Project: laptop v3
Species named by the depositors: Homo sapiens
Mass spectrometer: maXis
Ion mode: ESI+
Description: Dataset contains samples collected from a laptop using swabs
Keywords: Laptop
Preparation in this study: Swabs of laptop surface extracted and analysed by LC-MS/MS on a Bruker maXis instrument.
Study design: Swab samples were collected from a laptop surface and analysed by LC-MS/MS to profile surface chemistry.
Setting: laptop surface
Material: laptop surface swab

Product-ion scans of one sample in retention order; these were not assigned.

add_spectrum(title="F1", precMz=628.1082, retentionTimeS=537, mz_array=[130.1554, 214.1567, 317.1698, 319.1866, 341.3649, 343.2173, 345.2409, 347.2126, 373.2333, 624.5173], intensity_array=[78, 76, 79, 81, 85, 81, 92, 94, 94, 100])

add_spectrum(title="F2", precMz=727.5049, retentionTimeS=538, mz_array=[262.2552, 685.4271, 698.4956, 698.9804, 705.8006, 724.5753, 724.8300, 725.1681, 725.5124, 727.5068], intensity_array=[11, 11, 8, 10, 8, 9, 8, 10, 12, 100])

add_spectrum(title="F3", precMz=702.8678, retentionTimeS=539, mz_array=[158.9629, 226.9517, 294.9276, 365.1329, 417.2218, 698.4730, 698.9860, 699.4910, 699.9879, 700.5311], intensity_array=[41, 77, 14, 14, 23, 14, 100, 82, 34, 29])

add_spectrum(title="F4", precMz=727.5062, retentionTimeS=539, mz_array=[226.9488, 685.4374, 690.4785, 698.4807, 724.5831, 724.8246, 725.1724, 725.5239, 725.8300, 727.5064], intensity_array=[6, 6, 4, 8, 6, 5, 5, 7, 6, 100])

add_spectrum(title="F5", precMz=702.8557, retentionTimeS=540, mz_array=[158.9639, 226.9535, 361.2308, 377.2296, 419.2393, 698.9827, 699.5372, 699.9840, 700.5339, 701.1722], intensity_array=[27, 100, 25, 23, 26, 58, 60, 18, 52, 21])

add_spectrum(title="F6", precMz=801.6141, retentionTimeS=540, mz_array=[158.9613, 226.9523, 443.2416, 489.2839, 517.2728, 543.3564, 547.3740, 758.6242, 798.5206, 799.5819], intensity_array=[47, 71, 42, 40, 45, 41, 43, 50, 41, 100])

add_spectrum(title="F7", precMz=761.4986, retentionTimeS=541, mz_array=[265.9586, 727.0316, 727.5059, 728.0032, 728.5074, 729.0068, 757.5652, 758.5661, 759.5267, 759.5721], intensity_array=[21, 22, 93, 100, 36, 14, 25, 14, 21, 50])

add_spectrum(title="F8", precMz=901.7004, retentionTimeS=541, mz_array=[129.9869, 158.9651, 226.9525, 362.9278, 430.9169, 647.3957, 897.6640, 899.6479, 899.7136, 901.6899], intensity_array=[30, 20, 47, 25, 26, 17, 23, 28, 24, 100])

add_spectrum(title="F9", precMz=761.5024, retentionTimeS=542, mz_array=[226.9506, 265.9592, 727.5081, 728.0090, 728.5070, 729.0172, 730.0104, 757.5801, 758.5764, 759.5497], intensity_array=[29, 14, 93, 100, 29, 27, 16, 16, 32, 32])

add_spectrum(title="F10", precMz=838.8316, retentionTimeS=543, mz_array=[158.9603, 226.9515, 294.9357, 362.9230, 401.9387, 430.9105, 498.9108, 566.8840, 834.5571, 835.5692], intensity_array=[21, 100, 19, 59, 16, 40, 18, 27, 16, 18])

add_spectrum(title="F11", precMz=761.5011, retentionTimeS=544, mz_array=[142.9392, 226.9497, 727.5096, 728.0095, 728.5092, 729.0090, 729.5134, 757.5701, 758.5573, 759.5572], intensity_array=[5, 10, 100, 52, 33, 15, 7, 7, 5, 8])

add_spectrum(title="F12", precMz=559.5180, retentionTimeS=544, mz_array=[101.0602, 120.0835, 149.0126, 177.0826, 234.1171, 270.2440, 335.1768, 404.7942, 432.2215, 559.5164], intensity_array=[8, 8, 8, 8, 14, 8, 10, 8, 9, 100])

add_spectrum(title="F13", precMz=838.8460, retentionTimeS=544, mz_array=[158.9667, 226.9523, 265.9618, 294.9428, 362.9248, 430.9110, 498.9096, 566.8870, 567.8987, 836.6188], intensity_array=[26, 100, 32, 33, 44, 74, 44, 28, 22, 26])

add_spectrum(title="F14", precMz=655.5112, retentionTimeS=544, mz_array=[129.9920, 173.0466, 266.1602, 317.1714, 319.1955, 357.2560, 403.2498, 653.1146, 653.5421, 655.5071], intensity_array=[8, 7, 7, 6, 7, 7, 12, 8, 9, 100])

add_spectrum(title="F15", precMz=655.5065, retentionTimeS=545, mz_array=[345.2023, 347.2204, 365.1278, 433.2265, 601.4457, 633.0890, 652.5323, 653.4565, 653.4929, 655.5122], intensity_array=[22, 11, 14, 11, 10, 10, 10, 10, 12, 100])

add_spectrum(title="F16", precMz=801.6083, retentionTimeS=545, mz_array=[226.9519, 455.3092, 545.3691, 728.0137, 798.6205, 799.0841, 799.5745, 799.6260, 800.0215, 801.6019], intensity_array=[11, 10, 16, 20, 13, 10, 16, 32, 10, 100])

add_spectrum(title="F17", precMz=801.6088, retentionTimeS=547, mz_array=[149.0612, 158.9654, 226.9524, 362.9288, 517.2753, 661.4595, 727.5018, 799.5624, 799.6278, 801.6062], intensity_array=[16, 43, 34, 14, 14, 17, 16, 21, 35, 100])

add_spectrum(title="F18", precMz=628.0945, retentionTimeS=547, mz_array=[265.9608, 297.2411, 317.1741, 318.1772, 347.2181, 420.8927, 595.9448, 625.4899, 626.4951, 628.0992], intensity_array=[8, 7, 22, 8, 10, 8, 9, 8, 14, 100])

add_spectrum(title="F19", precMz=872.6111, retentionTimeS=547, mz_array=[158.9605, 226.9545, 265.9630, 362.9307, 430.9092, 869.6165, 869.6597, 869.7190, 870.7894, 872.6094], intensity_array=[15, 31, 23, 25, 22, 25, 33, 14, 14, 100])

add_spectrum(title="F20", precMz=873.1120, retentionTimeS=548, mz_array=[226.9528, 362.9189, 430.9130, 559.5187, 560.5212, 869.6036, 869.7327, 870.6271, 871.5923, 873.1119], intensity_array=[27, 20, 16, 10, 12, 17, 10, 35, 14, 100])

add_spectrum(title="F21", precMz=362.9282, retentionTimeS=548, mz_array=[139.0339, 145.1061, 152.0770, 158.9643, 162.0570, 226.9497, 283.1768, 322.0203, 345.2040, 347.1689], intensity_array=[20, 17, 19, 100, 17, 92, 18, 20, 17, 32])

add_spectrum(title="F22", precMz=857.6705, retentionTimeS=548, mz_array=[158.9635, 226.9523, 677.0569, 696.1376, 788.6182, 795.4851, 854.5999, 855.6440, 855.6545, 857.6691], intensity_array=[15, 27, 9, 10, 10, 11, 11, 13, 10, 100])

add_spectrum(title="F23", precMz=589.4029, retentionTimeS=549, mz_array=[129.9944, 158.9557, 199.1009, 265.9623, 332.2162, 587.4535, 587.5024, 587.5432, 587.7543, 589.4029], intensity_array=[21, 23, 14, 14, 14, 49, 15, 30, 15, 100])

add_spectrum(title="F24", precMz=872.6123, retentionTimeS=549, mz_array=[226.9511, 265.9614, 294.9364, 430.9131, 469.9177, 566.8882, 807.6165, 869.6453, 870.6358, 872.6113], intensity_array=[28, 33, 12, 18, 14, 13, 10, 16, 22, 100])

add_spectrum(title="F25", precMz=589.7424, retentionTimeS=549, mz_array=[129.9848, 219.9689, 275.1528, 338.1024, 340.1017, 403.0671, 586.4657, 587.4253, 587.4572, 589.7391], intensity_array=[12, 12, 12, 12, 13, 12, 22, 13, 15, 100])

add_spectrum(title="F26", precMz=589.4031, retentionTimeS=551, mz_array=[158.9666, 226.9529, 249.1557, 305.2045, 521.4216, 587.4244, 587.4769, 587.5319, 587.5445, 589.4062], intensity_array=[20, 15, 17, 13, 12, 25, 27, 16, 17, 100])

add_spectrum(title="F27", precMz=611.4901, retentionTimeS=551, mz_array=[329.2083, 330.2124, 589.4001, 590.0690, 590.4063, 608.4170, 609.4167, 609.5050, 609.7380, 611.4817], intensity_array=[33, 20, 26, 26, 39, 21, 44, 21, 37, 100])

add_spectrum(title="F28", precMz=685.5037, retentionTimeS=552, mz_array=[226.9540, 329.2022, 377.2332, 401.2300, 402.2335, 403.2354, 681.5155, 682.5337, 683.4992, 685.5047], intensity_array=[10, 6, 8, 100, 32, 10, 8, 9, 9, 39])

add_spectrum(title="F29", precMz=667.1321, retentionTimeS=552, mz_array=[226.9519, 239.1248, 430.9201, 498.8969, 663.4868, 664.4796, 664.5139, 664.5516, 665.4543, 667.1336], intensity_array=[66, 20, 20, 16, 34, 28, 30, 16, 31, 100])

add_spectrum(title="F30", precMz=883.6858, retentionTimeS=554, mz_array=[129.9856, 226.9525, 270.9739, 403.2441, 572.3773, 597.3904, 599.4160, 629.4332, 880.6422, 883.6801], intensity_array=[20, 55, 21, 23, 24, 27, 28, 18, 35, 100])
